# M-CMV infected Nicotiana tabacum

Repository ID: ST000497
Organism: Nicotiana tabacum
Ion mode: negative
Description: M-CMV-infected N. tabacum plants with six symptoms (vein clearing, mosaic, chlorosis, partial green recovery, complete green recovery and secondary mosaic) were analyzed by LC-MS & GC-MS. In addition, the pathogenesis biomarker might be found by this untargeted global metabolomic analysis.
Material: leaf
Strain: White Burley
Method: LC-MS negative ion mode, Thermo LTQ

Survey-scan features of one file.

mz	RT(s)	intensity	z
660.4	267	6.8e2	-
397.1	267	6.8e2	-
425.0	267	6.5e2	-
413.0	267	3.3e3	-
351.3	267	2.9e3	-
305.2	267	1.6e3	-
568.4	267	1.2e3	-
666.8	267	1.0e3	-
519.6	267	8.1e2	-
631.1	267	6.9e2	1
362.3	268	1.8e3	1
395.1	268	1.4e3	-
623.2	268	1.1e3	1
503.1	268	1.0e3	-
725.6	268	9.6e2	1
577.1	268	9.0e2	-
658.5	268	8.7e2	-
522.6	268	8.4e2	-
517.4	268	8.2e2	-
301.1	268	7.9e2	-
418.0	268	7.7e2	-
719.5	268	6.9e2	-
703.1	268	6.4e2	-
725.3	268	1.1e3	-
661.4	268	9.1e2	-
317.4	268	7.7e2	-
646.4	268	7.5e2	-
505.2	268	7.2e2	-
541.4	269	9.8e2	1
436.5	269	7.9e2	-
286.7	269	7.4e2	-
605.2	269	6.5e2	-
307.2	269	5.1e3	1
519.2	269	1.2e3	-
477.4	269	1.2e3	-
258.8	269	1.1e3	-
306.5	269	1.0e3	-
285.2	269	8.7e2	-
390.5	269	7.4e2	-
582.6	269	7.3e2	-
587.3	269	6.5e2	-
558.8	269	6.5e2	-
312.8	270	1.5e3	-
400.7	270	1.0e3	-
535.1	270	8.8e2	-
449.8	270	7.8e2	-
520.5	270	7.1e2	-
661.9	270	6.9e2	-
481.3	270	6.8e2	-
498.7	270	1.4e3	-
421.1	270	1.1e3	-
416.9	270	1.0e3	-
478.5	270	1.0e3	-
379.1	270	7.5e2	-
82.1	270	6.9e2	-
738.4	270	6.6e2	-
328.3	271	1.1e3	-
314.5	271	9.4e2	-
643.3	271	8.7e2	-
514.3	271	7.5e2	-
665.3	271	6.8e2	-
639.5	271	6.7e2	-
409.3	271	3.9e3	1
621.3	271	2.1e3	-
465.3	271	1.9e3	-
851.5	271	1.6e3	1
376.9	271	1.3e3	-
492.3	271	7.7e2	-
435.7	271	7.2e2	-
416.5	271	7.0e2	-
430.4	271	6.8e2	-
291.1	271	6.7e2	-
589.1	271	6.6e2	-
622.6	272	1.0e3	1
251.9	272	9.9e2	-
394.8	272	9.9e2	-
725.5	272	8.2e2	-
668.0	272	7.5e2	-
432.5	272	7.4e2	-
531.2	272	6.9e2	-
591.3	272	6.9e2	-
474.7	272	6.8e2	-
629.1	272	6.7e2	-
371.3	272	6.5e2	-
272.8	272	1.7e3	-
266.9	272	1.6e3	-
206.6	272	1.4e3	-
350.6	272	1.4e3	-
282.3	272	1.0e3	-
488.8	272	8.4e2	-
378.8	272	8.3e2	-
333.3	272	7.9e2	-
425.0	272	7.8e2	-
140.1	272	7.8e2	-
496.7	272	7.2e2	-
240.2	272	6.9e2	-
403.9	272	6.6e2	-
658.9	272	6.5e2	-
381.1	272	6.5e2	-
264.2	273	1.4e3	-
